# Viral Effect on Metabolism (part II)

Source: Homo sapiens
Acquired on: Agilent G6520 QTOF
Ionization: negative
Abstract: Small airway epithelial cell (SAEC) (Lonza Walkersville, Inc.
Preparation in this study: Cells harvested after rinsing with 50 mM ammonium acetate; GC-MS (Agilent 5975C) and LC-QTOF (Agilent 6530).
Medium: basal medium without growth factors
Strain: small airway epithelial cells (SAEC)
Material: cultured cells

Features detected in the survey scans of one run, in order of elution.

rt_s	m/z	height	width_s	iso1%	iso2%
2016	195.041	1.7e3	20	-	-
2016	369.097	1.6e3	13	-	-
2016	441.105	1.3e3	8	-	-
2016	339.195	1.3e3	24	-	-
2016	286.912	1.2e3	147	-	-
2016	390.244	1.2e3	6	-	-
2018	261.129	1.5e3	7	-	-
2018	210.925	1.4e3	22	-	-
2018	391.234	1.3e3	55	-	-
2020	352.092	1.7e3	12	-	-
2020	234.046	1.5e3	9	-	-
2020	195.045	1.3e3	12	-	-
2022	285.259	1.2e3	20	-	-
2023	365.247	1.4e3	13	-	-
2023	390.251	1.2e3	4	-	-
2024	178.985	1.3e3	75	-	-
2025	461.287	1.4e3	7	-	-
2025	459.302	1.4e3	7	-	-
2025	463.290	1.4e3	16	-	-
2026	361.187	1.4e3	17	-	-
2026	304.170	1.3e3	57	-	-
2026	287.047	1.2e3	14	-	-
2026	609.361	1.2e3	22	-	-
2028	475.298	1.5e3	61	-	-
2029	372.111	1.7e3	78	-	-
2030	156.951	1.6e3	13	-	-
2030	261.128	1.4e3	18	-	-
2031	263.103	1.8e3	11	-	-
2031	125.007	1.4e3	18	-	-
2031	347.011	1.4e3	121	-	-
2031	423.097	1.3e3	37	-	-
2032	255.028	1.8e3	11	-	-
2033	171.103	1.6e3	197	-	-
2033	210.921	1.3e3	26	-	-
2034	461.293	1.8e3	7	-	-
2034	255.025	1.8e3	42	-	-
2035	341.029	2.3e3	153	-	-
2035	185.154	1.4e3	77	-	-
2035	208.937	1.3e3	8	-	-
2035	195.044	1.2e3	6	-	-
